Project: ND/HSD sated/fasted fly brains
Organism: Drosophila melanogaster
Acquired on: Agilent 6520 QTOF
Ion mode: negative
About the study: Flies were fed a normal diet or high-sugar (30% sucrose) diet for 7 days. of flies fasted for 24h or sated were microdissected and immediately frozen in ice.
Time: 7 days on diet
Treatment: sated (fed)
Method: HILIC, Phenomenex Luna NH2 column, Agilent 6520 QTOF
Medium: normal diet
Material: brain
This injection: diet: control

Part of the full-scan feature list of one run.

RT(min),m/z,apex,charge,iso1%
8.88,599.317,3.5e3,-,-
8.95,243.170,4.2e3,1,25
9.00,316.116,3.0e3,-,-
9.01,597.303,1.0e4,1,34
9.05,129.091,2.9e3,-,-
9.13,816.572,5.1e3,1,44
9.15,404.102,6.8e3,-,-
9.16,814.558,1.0e4,1,49
9.16,248.969,4.3e3,-,-
9.18,812.542,6.5e3,1,50
9.21,595.285,2.8e4,1,32
9.21,354.029,4.8e3,-,-
9.21,238.021,3.7e3,-,-
9.21,401.120,3.2e3,1,25
9.23,354.026,5.4e3,1,23
9.23,218.019,5.2e3,1,18
9.23,405.100,5.1e3,-,-
9.25,437.165,3.2e3,1,27
9.26,202.044,1.5e4,-,-
9.26,810.523,3.1e3,1,48
9.26,791.553,3.0e3,-,-
9.28,593.269,1.9e4,1,31
9.28,571.282,4.2e3,1,25
9.28,421.074,3.7e3,1,33
9.30,808.508,6.4e3,1,50
9.31,522.179,4.0e3,-,-
9.31,392.133,4.0e3,1,28
9.35,786.527,3.4e5,1,44
9.36,806.492,6.2e3,1,48
9.38,163.035,1.8e4,1,11
9.38,399.091,1.5e4,1,22
9.38,175.036,1.0e4,-,-
9.38,207.063,6.4e3,-,-
9.40,180.062,6.9e5,1,10
9.40,784.511,3.5e5,1,42
9.40,383.117,3.7e4,1,20
9.40,569.269,2.7e4,1,28
9.40,262.065,6.5e3,-,-
9.41,361.135,5.2e3,1,27
9.41,772.515,3.3e3,-,-
9.46,782.495,3.5e5,1,43
9.46,804.477,6.0e3,1,47
9.50,760.509,4.1e4,1,44
9.51,780.480,3.9e5,1,45
9.53,229.151,5.7e3,-,-
9.55,802.460,7.5e3,1,46
9.55,693.446,3.2e3,1,43
9.56,758.494,6.2e4,1,42
9.58,778.465,2.0e5,1,45
9.60,756.479,5.5e4,1,44
9.65,754.464,1.9e4,1,45
9.65,800.447,5.8e3,1,44
9.65,732.478,5.4e3,1,49
9.68,377.083,7.3e3,-,-
9.68,258.179,6.1e3,-,-
9.78,227.138,8.3e3,1,14
9.88,247.040,4.4e3,-,-
9.90,207.066,6.8e3,-,-
9.90,539.136,3.9e3,1,26
9.91,255.230,2.9e3,-,-
10.01,327.061,3.2e3,-,-
10.05,242.175,5.9e3,1,26
10.08,215.138,3.4e3,-,-
10.15,466.121,5.4e3,1,21
10.16,126.001,7.6e3,1,6
10.18,124.005,1.5e5,-,-
10.18,249.021,4.2e3,-,-
10.18,286.975,3.5e3,-,-
10.20,271.001,1.3e4,1,7
10.26,125.007,5.1e3,-,-
10.30,248.967,3.4e3,-,-
10.33,265.043,6.2e3,-,-
10.35,140.028,5.2e3,-,-
10.36,330.117,3.2e3,-,-
10.40,118.046,7.2e4,-,-
10.40,74.022,8.5e3,-,-
10.40,259.084,8.0e3,1,11
10.46,302.072,5.3e3,-,-
10.48,286.098,1.7e4,1,13
10.48,292.053,9.7e3,-,-
10.48,174.084,3.6e3,-,-
10.50,131.078,3.5e3,-,-
10.61,203.019,6.1e3,-,-
10.63,128.035,2.2e4,-,-
10.63,147.064,5.2e3,-,-
10.65,313.111,1.1e5,1,13
10.65,127.049,6.4e4,-,-
10.65,482.165,3.2e3,1,26
10.66,109.039,6.2e3,-,-
10.68,145.060,6.7e5,1,6
10.68,329.085,3.1e4,1,13
10.70,649.217,4.0e3,1,31
10.71,481.162,1.6e4,-,-
10.71,497.136,9.4e3,1,23
10.71,227.063,6.3e3,-,-
10.71,394.229,3.8e3,1,23
10.78,331.085,3.0e3,1,14
10.81,351.068,3.1e3,-,-
10.83,335.092,5.3e3,1,16
10.88,183.015,5.8e3,-,-
10.90,241.118,5.9e3,-,-
10.91,167.041,2.2e4,1,8
10.91,231.133,3.5e3,1,20
11.01,319.025,3.6e3,1,21
11.01,248.971,3.3e3,-,-
11.06,104.034,3.9e3,-,-
11.06,288.059,3.8e3,-,-
11.06,187.108,3.3e3,-,-
11.10,272.085,1.3e4,1,11
11.13,231.060,4.9e3,1,11
11.13,104.035,3.4e3,-,-
11.15,231.058,5.4e3,-,-
11.18,126.016,3.4e3,-,-
11.30,322.112,9.5e3,1,16
11.33,281.086,5.5e3,1,18
11.36,137.035,6.8e3,-,-
11.36,154.946,6.1e3,-,-
11.36,347.087,3.2e3,-,-
11.38,665.206,4.1e3,-,-
11.40,154.062,2.8e5,1,8
11.40,192.017,3.9e3,-,-
11.41,331.112,2.0e4,1,17
11.43,176.043,2.4e4,1,11
11.48,131.046,6.0e3,-,-
11.51,236.064,3.6e3,-,-
11.53,176.983,3.7e3,-,-
11.55,214.038,8.3e3,1,10
11.56,234.002,3.0e3,-,-
11.60,212.020,1.6e4,1,11
11.66,232.923,4.3e3,-,-
11.73,1040.039,1.3e4,1,28
11.78,164.038,5.1e3,-,-
11.80,214.022,4.0e3,-,-
11.81,522.283,8.6e3,1,32
11.81,247.040,3.7e3,-,-
11.86,217.119,3.7e3,-,-
11.88,173.092,3.0e3,-,-
11.91,130.087,4.9e3,-,-
11.95,328.755,3.8e3,-,-
11.98,92.928,9.0e3,-,-
12.00,955.971,1.3e4,1,22
12.00,266.803,1.1e4,-,-
12.00,152.883,5.3e3,-,-
12.00,272.794,3.5e3,-,-
12.01,500.634,3.2e3,-,-
12.03,258.920,1.5e4,-,-
12.03,520.267,7.8e3,1,32
12.03,312.907,4.6e3,1,24
12.03,502.631,4.1e3,-,-
12.03,560.590,4.0e3,-,-
12.03,446.669,3.1e3,-,-
12.05,270.797,1.1e4,-,-
12.05,94.925,6.6e3,-,-
12.05,150.886,5.4e3,-,-
12.05,444.672,4.6e3,-,-
12.05,208.933,4.1e3,1,9
12.05,442.676,4.0e3,-,-
12.05,257.924,3.5e3,-,-
12.05,504.628,3.3e3,-,-
12.05,562.587,3.2e3,-,-
12.06,268.800,1.8e4,-,-
12.06,330.918,6.5e3,1,33
12.06,326.758,5.1e3,-,-
12.06,957.968,4.5e3,-,-
12.06,210.841,3.6e3,-,-
12.08,558.593,3.0e3,-,-
12.10,187.041,9.5e3,1,6
12.11,518.250,5.0e3,1,25
12.16,232.923,3.4e3,1,15
12.16,171.027,3.2e3,-,-
12.20,152.938,3.6e3,-,-
12.23,142.020,3.6e3,-,-
12.25,59.015,1.7e4,-,-
12.26,116.971,6.6e3,-,-
12.26,176.043,4.8e3,-,-
12.26,305.022,4.7e3,1,13
12.31,223.019,3.9e3,-,-
12.36,141.016,6.9e4,-,-
12.36,246.898,3.3e3,-,-
12.38,181.009,2.9e3,-,-
12.40,246.981,7.0e3,-,-
12.41,328.984,4.8e3,1,11
12.41,345.014,3.8e3,-,-
12.43,137.035,4.4e3,-,-
12.55,218.103,7.7e3,1,11
12.60,185.993,1.3e4,1,7
12.61,313.940,2.9e3,-,-
12.63,207.975,5.9e3,1,11
12.63,314.023,3.9e3,-,-
12.65,292.041,3.9e3,-,-
12.65,358.998,3.8e3,-,-
12.65,305.085,3.8e3,1,17
12.66,210.038,2.5e4,1,9
12.66,232.019,1.0e4,1,11
12.66,323.023,9.9e3,-,-
12.66,337.017,4.2e3,-,-
12.68,128.035,4.7e5,1,6
12.68,279.059,5.8e4,1,14
12.68,301.041,1.3e4,-,-
12.68,430.083,7.4e3,1,19
